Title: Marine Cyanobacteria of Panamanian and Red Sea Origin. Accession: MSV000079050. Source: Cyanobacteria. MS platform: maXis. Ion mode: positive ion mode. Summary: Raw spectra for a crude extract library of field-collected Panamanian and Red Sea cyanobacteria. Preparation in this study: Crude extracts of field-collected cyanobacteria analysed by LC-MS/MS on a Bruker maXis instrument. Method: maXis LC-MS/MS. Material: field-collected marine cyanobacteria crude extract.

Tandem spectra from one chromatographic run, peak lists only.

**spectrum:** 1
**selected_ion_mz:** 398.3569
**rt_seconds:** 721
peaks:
mz:396.3364, rel:100;
mz:398.3537, rel:58;
mz:395.3315, rel:50;
mz:396.4294, rel:20;
mz:95.0864, rel:17;
mz:109.1036, rel:15;
mz:61.9409, rel:12;
mz:305.0400, rel:12;
mz:123.1164, rel:10;
mz:189.1307, rel:10;
mz:187.1102, rel:9;
mz:121.1019, rel:9;
mz:345.3429, rel:9;
mz:383.3391, rel:9;
mz:396.3873, rel:9;
mz:173.0999, rel:9;
mz:137.1310, rel:8;
mz:219.2083, rel:8

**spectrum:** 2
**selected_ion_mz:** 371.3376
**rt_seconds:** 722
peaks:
mz:371.3335, rel:100;
mz:369.3197, rel:24;
mz:109.0986, rel:4;
mz:369.1923, rel:3;
mz:369.2667, rel:3;
mz:287.2517, rel:3;
mz:105.0357, rel:2;
mz:369.4117, rel:2

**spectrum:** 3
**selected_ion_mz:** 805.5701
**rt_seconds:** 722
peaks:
mz:805.5600, rel:100;
mz:371.3323, rel:6;
mz:405.3161, rel:5;
mz:421.3481, rel:5;
mz:385.3524, rel:4;
mz:397.3506, rel:4;
mz:407.3344, rel:4;
mz:803.6782, rel:4;
mz:441.3173, rel:4;
mz:422.3497, rel:3;
mz:429.3939, rel:3;
mz:409.3383, rel:3;
mz:417.3110, rel:3;
mz:510.2612, rel:3;
mz:419.3270, rel:3;
mz:146.1156, rel:3;
mz:803.5513, rel:3;
mz:423.3622, rel:3

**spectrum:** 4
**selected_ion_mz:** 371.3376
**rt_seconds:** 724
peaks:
mz:371.3355, rel:100;
mz:369.3204, rel:22;
mz:175.1167, rel:3;
mz:369.2592, rel:3;
mz:369.3851, rel:3;
mz:125.1311, rel:3;
mz:127.1144, rel:2;
mz:217.1609, rel:2;
mz:314.2124, rel:2;
mz:369.2000, rel:2;
mz:287.2350, rel:2;
mz:354.2958, rel:2

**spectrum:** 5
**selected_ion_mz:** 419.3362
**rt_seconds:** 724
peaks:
mz:419.3351, rel:100;
mz:417.3181, rel:49;
mz:149.0225, rel:22;
mz:245.2241, rel:12;
mz:149.1329, rel:8;
mz:150.0282, rel:8;
mz:109.1064, rel:7;
mz:401.3422, rel:6;
mz:163.1485, rel:6;
mz:133.1024, rel:6;
mz:371.3376, rel:6;
mz:147.1199, rel:5;
mz:159.1144, rel:5;
mz:399.3325, rel:5;
mz:257.2253, rel:5;
mz:177.1612, rel:5;
mz:273.2600, rel:4;
mz:217.1027, rel:4

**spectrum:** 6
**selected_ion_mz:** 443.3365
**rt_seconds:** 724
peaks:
mz:443.3321, rel:100;
mz:441.3029, rel:83;
mz:405.3185, rel:42;
mz:441.4112, rel:36;
mz:403.3018, rel:21;
mz:404.3049, rel:11;
mz:119.0814, rel:11;
mz:426.3491, rel:11;
mz:397.3524, rel:11;
mz:440.4011, rel:10;
mz:203.0862, rel:10;
mz:285.1630, rel:10;
mz:440.3159, rel:10;
mz:191.1855, rel:9;
mz:406.3143, rel:8;
mz:162.0555, rel:8;
mz:259.2486, rel:8;
mz:399.3962, rel:8

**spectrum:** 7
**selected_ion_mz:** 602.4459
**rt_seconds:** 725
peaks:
mz:602.4406, rel:100;
mz:599.5166, rel:42;
mz:600.4225, rel:42;
mz:599.4222, rel:39;
mz:225.0779, rel:36;
mz:179.0690, rel:30;
mz:207.0639, rel:28;
mz:490.3136, rel:25;
mz:599.4662, rel:25;
mz:545.3713, rel:24;
mz:209.1334, rel:22;
mz:600.5870, rel:21;
mz:146.1170, rel:20;
mz:185.1294, rel:19;
mz:491.3175, rel:18;
mz:133.1006, rel:18;
mz:582.4720, rel:17;
mz:175.1489, rel:16

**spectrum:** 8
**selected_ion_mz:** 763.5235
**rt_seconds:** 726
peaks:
mz:763.5156, rel:100;
mz:567.2962, rel:3;
mz:719.4833, rel:2;
mz:735.5231, rel:2;
mz:395.3307, rel:2;
mz:494.2579, rel:1;
mz:568.3028, rel:1;
mz:549.2811, rel:1;
mz:393.3216, rel:1;
mz:383.3332, rel:1;
mz:423.2508, rel:1;
mz:736.5176, rel:1;
mz:720.4919, rel:1;
mz:760.6315, rel:1;
mz:721.5066, rel:1;
mz:381.3199, rel:1;
mz:479.2517, rel:1;
mz:760.5513, rel:1

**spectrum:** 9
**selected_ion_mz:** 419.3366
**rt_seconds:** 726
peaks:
mz:419.3319, rel:100;
mz:417.3170, rel:54;
mz:149.0231, rel:17;
mz:163.1479, rel:9;
mz:177.0708, rel:7;
mz:135.1129, rel:7;
mz:161.1289, rel:6;
mz:95.0860, rel:6;
mz:189.1604, rel:6;
mz:131.0876, rel:6;
mz:121.1022, rel:6;
mz:107.0854, rel:5;
mz:177.1617, rel:5;
mz:261.1567, rel:5;
mz:147.1162, rel:5;
mz:159.1203, rel:5;
mz:217.2340, rel:4;
mz:219.1170, rel:4

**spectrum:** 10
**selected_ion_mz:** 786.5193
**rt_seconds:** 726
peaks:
mz:786.5139, rel:100;
mz:346.1651, rel:32;
mz:726.4952, rel:29;
mz:745.5010, rel:22;
mz:405.3191, rel:18;
mz:383.3340, rel:17;
mz:393.3156, rel:16;
mz:567.2947, rel:16;
mz:395.3293, rel:14;
mz:407.3319, rel:14;
mz:318.1704, rel:14;
mz:328.1552, rel:14;
mz:419.3402, rel:14;
mz:761.5266, rel:14;
mz:762.5427, rel:13;
mz:300.1626, rel:12;
mz:421.3481, rel:11;
mz:783.5000, rel:10

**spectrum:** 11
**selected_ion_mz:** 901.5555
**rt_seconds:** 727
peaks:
mz:607.2563, rel:100;
mz:901.5463, rel:94;
mz:625.2643, rel:67;
mz:455.3141, rel:42;
mz:626.2709, rel:33;
mz:547.2322, rel:32;
mz:608.2559, rel:32;
mz:565.2383, rel:29;
mz:609.2585, rel:27;
mz:899.6649, rel:23;
mz:627.2676, rel:21;
mz:549.2481, rel:19;
mz:624.2614, rel:15;
mz:898.5754, rel:15;
mz:469.3073, rel:14;
mz:429.3268, rel:13;
mz:575.2245, rel:13;
mz:223.0885, rel:13

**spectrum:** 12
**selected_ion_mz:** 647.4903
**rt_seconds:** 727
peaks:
mz:647.4851, rel:100;
mz:644.4401, rel:46;
mz:645.4730, rel:31;
mz:146.1165, rel:23;
mz:179.1767, rel:13;
mz:644.4990, rel:11;
mz:227.0867, rel:11;
mz:122.0971, rel:10;
mz:215.0470, rel:10;
mz:314.2076, rel:10;
mz:398.3267, rel:10;
mz:644.5446, rel:10;
mz:645.3834, rel:10;
mz:645.5888, rel:10;
mz:256.2275, rel:9;
mz:325.2279, rel:9;
mz:249.1587, rel:9;
mz:294.1178, rel:9

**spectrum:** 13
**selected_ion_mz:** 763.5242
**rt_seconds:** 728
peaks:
mz:763.5157, rel:100;
mz:567.2933, rel:3;
mz:719.4869, rel:2;
mz:720.4935, rel:1;
mz:735.5171, rel:1;
mz:383.3371, rel:1;
mz:393.3165, rel:1;
mz:371.3363, rel:1;
mz:761.4980, rel:1;
mz:736.5284, rel:1;
mz:395.3327, rel:1;
mz:549.2864, rel:1;
mz:384.3356, rel:1;
mz:381.3186, rel:1;
mz:745.5076, rel:1;
mz:493.2600, rel:1;
mz:761.5502, rel:1;
mz:479.2527, rel:1

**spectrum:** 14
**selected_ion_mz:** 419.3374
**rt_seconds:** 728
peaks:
mz:419.3330, rel:100;
mz:417.3154, rel:51;
mz:372.3376, rel:8;
mz:121.1027, rel:7;
mz:147.1152, rel:7;
mz:149.0226, rel:7;
mz:109.1005, rel:7;
mz:201.1608, rel:7;
mz:163.1487, rel:6;
mz:177.1621, rel:6;
mz:217.0970, rel:6;
mz:123.1156, rel:5;
mz:175.1459, rel:5;
mz:416.3866, rel:5;
mz:161.1322, rel:4;
mz:135.1171, rel:4;
mz:369.2777, rel:4;
mz:133.1117, rel:4

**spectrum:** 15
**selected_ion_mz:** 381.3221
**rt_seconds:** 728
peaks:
mz:381.3180, rel:100;
mz:379.2939, rel:9;
mz:95.0852, rel:9;
mz:123.1120, rel:7;
mz:109.1018, rel:6;
mz:188.0638, rel:6;
mz:161.1473, rel:5;
mz:333.3566, rel:5;
mz:269.0639, rel:5;
mz:108.8521, rel:5;
mz:223.1537, rel:5;
mz:115.0560, rel:4;
mz:121.0969, rel:4;
mz:125.1366, rel:4;
mz:137.1282, rel:4;
mz:331.3314, rel:4;
mz:105.0381, rel:3;
mz:149.1331, rel:3

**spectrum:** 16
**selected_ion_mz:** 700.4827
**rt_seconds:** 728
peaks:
mz:320.1481, rel:100;
mz:528.3286, rel:96;
mz:302.1393, rel:72;
mz:640.4485, rel:64;
mz:257.1322, rel:51;
mz:265.1136, rel:51;
mz:696.4919, rel:50;
mz:274.1425, rel:49;
mz:416.2025, rel:49;
mz:292.1495, rel:48;
mz:614.2776, rel:48;
mz:256.1390, rel:46;
mz:697.5168, rel:45;
mz:146.1138, rel:45;
mz:321.1999, rel:44;
mz:641.4598, rel:42;
mz:697.4625, rel:40;
mz:121.1232, rel:39

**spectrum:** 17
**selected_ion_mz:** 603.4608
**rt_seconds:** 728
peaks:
mz:603.4597, rel:100;
mz:601.4435, rel:33;
mz:146.1118, rel:18;
mz:600.4188, rel:18;
mz:565.4454, rel:12;
mz:601.5247, rel:12;
mz:600.5082, rel:12;
mz:490.3168, rel:11;
mz:493.2698, rel:11;
mz:584.4279, rel:9;
mz:503.4197, rel:9;
mz:501.4059, rel:8;
mz:587.5038, rel:8;
mz:177.1299, rel:8;
mz:507.4445, rel:8;
mz:584.0668, rel:8;
mz:586.5078, rel:8;
mz:362.1996, rel:8

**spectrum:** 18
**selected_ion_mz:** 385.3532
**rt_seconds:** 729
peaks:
mz:385.3488, rel:100;
mz:383.3347, rel:50;
mz:137.1318, rel:7;
mz:151.1507, rel:4;
mz:111.1134, rel:3;
mz:259.2112, rel:3;
mz:209.2505, rel:3;
mz:123.1194, rel:3;
mz:109.0992, rel:3;
mz:119.0289, rel:2;
mz:148.0880, rel:2;
mz:95.0855, rel:2;
mz:161.0978, rel:2;
mz:97.1016, rel:2;
mz:179.1756, rel:2;
mz:125.1297, rel:2;
mz:233.0540, rel:2;
mz:203.1407, rel:2

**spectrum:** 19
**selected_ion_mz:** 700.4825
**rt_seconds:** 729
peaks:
mz:700.4746, rel:100;
mz:320.1517, rel:21;
mz:256.1311, rel:15;
mz:641.4612, rel:12;
mz:228.1376, rel:12;
mz:528.3281, rel:11;
mz:615.2660, rel:11;
mz:640.4479, rel:11;
mz:588.3492, rel:10;
mz:529.3422, rel:9;
mz:302.1403, rel:8;
mz:292.1508, rel:7;
mz:698.5751, rel:7;
mz:697.4924, rel:7;
mz:698.4748, rel:6;
mz:589.3583, rel:6;
mz:600.2513, rel:6;
mz:353.1913, rel:6

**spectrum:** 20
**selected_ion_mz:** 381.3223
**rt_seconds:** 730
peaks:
mz:381.3185, rel:100;
mz:97.0991, rel:13;
mz:379.3003, rel:12;
mz:121.1043, rel:11;
mz:331.3277, rel:10;
mz:151.1472, rel:9;
mz:123.1342, rel:9;
mz:137.0666, rel:8;
mz:165.1609, rel:7;
mz:111.1154, rel:7;
mz:123.1092, rel:6;
mz:95.0893, rel:5;
mz:332.3403, rel:5;
mz:149.1298, rel:5

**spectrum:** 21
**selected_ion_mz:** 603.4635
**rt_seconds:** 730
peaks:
mz:601.4607, rel:100;
mz:601.5421, rel:87;
mz:146.1167, rel:45;
mz:109.1013, rel:44;
mz:565.4336, rel:40;
mz:583.4854, rel:40;
mz:600.4922, rel:39;
mz:122.0948, rel:35;
mz:568.5931, rel:35;
mz:503.4366, rel:34;
mz:527.4577, rel:34;
mz:123.1210, rel:33;
mz:600.4391, rel:33;
mz:195.1355, rel:32;
mz:157.0609, rel:32;
mz:187.1240, rel:31;
mz:179.1845, rel:31;
mz:571.4436, rel:29

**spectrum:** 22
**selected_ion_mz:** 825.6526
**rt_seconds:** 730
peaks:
mz:455.3130, rel:100;
mz:627.3155, rel:36;
mz:393.3148, rel:32;
mz:456.3201, rel:31;
mz:419.3299, rel:20;
mz:823.5595, rel:17;
mz:431.3317, rel:16;
mz:443.3353, rel:15;
mz:457.3220, rel:14;
mz:407.3330, rel:12;
mz:394.3233, rel:12;
mz:433.3481, rel:11;
mz:823.6194, rel:11;
mz:417.3134, rel:10;
mz:371.3324, rel:10;
mz:397.3500, rel:10;
mz:395.3273, rel:10;
mz:432.2272, rel:9

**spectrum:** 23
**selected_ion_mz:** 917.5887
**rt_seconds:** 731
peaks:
mz:917.5767, rel:100;
mz:579.2582, rel:61;
mz:639.2776, rel:48;
mz:607.2538, rel:43;
mz:580.2639, rel:33;
mz:565.2433, rel:28;
mz:552.2717, rel:21;
mz:640.2824, rel:20;
mz:885.5500, rel:16;
mz:503.2434, rel:15;
mz:608.2564, rel:15;
mz:521.2544, rel:12;
mz:606.2461, rel:11;
mz:621.2702, rel:10;
mz:566.2449, rel:10;
mz:799.5489, rel:8;
mz:553.2742, rel:8;
mz:886.5549, rel:8

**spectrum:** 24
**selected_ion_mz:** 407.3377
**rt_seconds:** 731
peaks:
mz:407.3322, rel:100;
mz:405.3176, rel:34;
mz:149.1320, rel:7;
mz:123.1181, rel:7;
mz:107.0836, rel:6;
mz:405.3824, rel:5;
mz:191.1801, rel:5;
mz:95.0870, rel:4;
mz:121.1018, rel:4;
mz:161.1342, rel:4;
mz:357.3547, rel:4;
mz:405.1794, rel:3;
mz:143.0895, rel:3;
mz:135.1157, rel:3;
mz:93.0687, rel:3;
mz:405.2664, rel:3;
mz:301.2957, rel:3;
mz:189.1342, rel:3

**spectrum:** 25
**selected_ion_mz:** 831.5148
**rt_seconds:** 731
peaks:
mz:627.3156, rel:100;
mz:628.3187, rel:36;
mz:432.2261, rel:29;
mz:609.3060, rel:13;
mz:831.5042, rel:11;
mz:433.2313, rel:9;
mz:414.2117, rel:6;
mz:610.3043, rel:6;
mz:583.2930, rel:6;
mz:285.1602, rel:6;
mz:584.2936, rel:5;
mz:455.3120, rel:5;
mz:629.3179, rel:5;
mz:566.2918, rel:5;
mz:829.5786, rel:4;
mz:567.2910, rel:3;
mz:626.3011, rel:3;
mz:433.3476, rel:3

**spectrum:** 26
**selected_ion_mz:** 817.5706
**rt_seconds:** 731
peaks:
mz:815.5406, rel:100;
mz:385.3485, rel:81;
mz:421.3487, rel:44;
mz:813.4900, rel:43;
mz:393.3153, rel:37;
mz:419.3318, rel:36;
mz:383.3341, rel:35;
mz:563.4655, rel:35;
mz:433.3473, rel:32;
mz:815.6730, rel:30;
mz:814.4974, rel:29;
mz:407.3297, rel:28;
mz:431.3347, rel:24;
mz:813.6601, rel:23;
mz:445.3684, rel:21;
mz:435.3594, rel:20;
mz:455.3001, rel:19;
mz:814.6681, rel:19

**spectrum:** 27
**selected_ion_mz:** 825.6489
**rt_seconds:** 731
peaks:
mz:627.3157, rel:100;
mz:455.3130, rel:80;
mz:432.2255, rel:32;
mz:456.3141, rel:26;
mz:397.3495, rel:25;
mz:395.3322, rel:20;
mz:421.3486, rel:18;
mz:414.2185, rel:17;
mz:441.4230, rel:14;
mz:431.3294, rel:14;
mz:609.3110, rel:13;
mz:393.3154, rel:12;
mz:825.6460, rel:12;
mz:417.3086, rel:12;
mz:407.3409, rel:12;
mz:443.3307, rel:10;
mz:823.5352, rel:10;
mz:822.5732, rel:9

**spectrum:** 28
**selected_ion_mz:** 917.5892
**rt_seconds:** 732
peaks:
mz:917.5797, rel:100;
mz:579.2606, rel:64;
mz:639.2807, rel:59;
mz:607.2538, rel:57;
mz:580.2650, rel:43;
mz:565.2438, rel:37;
mz:552.2723, rel:29;
mz:606.2464, rel:27;
mz:640.2831, rel:25;
mz:503.2444, rel:20;
mz:885.5505, rel:18;
mz:608.2572, rel:17;
mz:581.2670, rel:15;
mz:886.5504, rel:15;
mz:521.2543, rel:14;
mz:621.2675, rel:11;
mz:799.5483, rel:11;
mz:553.2764, rel:11

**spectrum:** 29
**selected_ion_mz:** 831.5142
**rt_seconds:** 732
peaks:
mz:627.3170, rel:100;
mz:628.3196, rel:51;
mz:432.2271, rel:36;
mz:609.3065, rel:16;
mz:629.3185, rel:11;
mz:831.5051, rel:9;
mz:433.2302, rel:7;
mz:414.2201, rel:7;
mz:585.3021, rel:5;
mz:567.2973, rel:5;
mz:610.3135, rel:5;
mz:583.2946, rel:4;
mz:584.2974, rel:4;
mz:397.3466, rel:4;
mz:421.3508, rel:4;
mz:312.1341, rel:3;
mz:311.1365, rel:3;
mz:521.2419, rel:3

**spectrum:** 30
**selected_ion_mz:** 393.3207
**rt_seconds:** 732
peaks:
mz:393.3172, rel:100;
mz:149.0247, rel:5;
mz:391.3698, rel:4;
mz:123.1143, rel:4;
mz:110.1006, rel:3;
mz:391.1541, rel:3;
mz:391.3055, rel:3;
mz:175.1503, rel:2;
mz:189.1603, rel:2;
mz:390.0921, rel:2;
mz:137.1318, rel:2;
mz:163.1465, rel:2;
mz:95.0843, rel:2;
mz:107.0853, rel:2;
mz:391.2421, rel:2;
mz:345.3470, rel:2;
mz:109.1043, rel:2;
mz:161.1362, rel:2
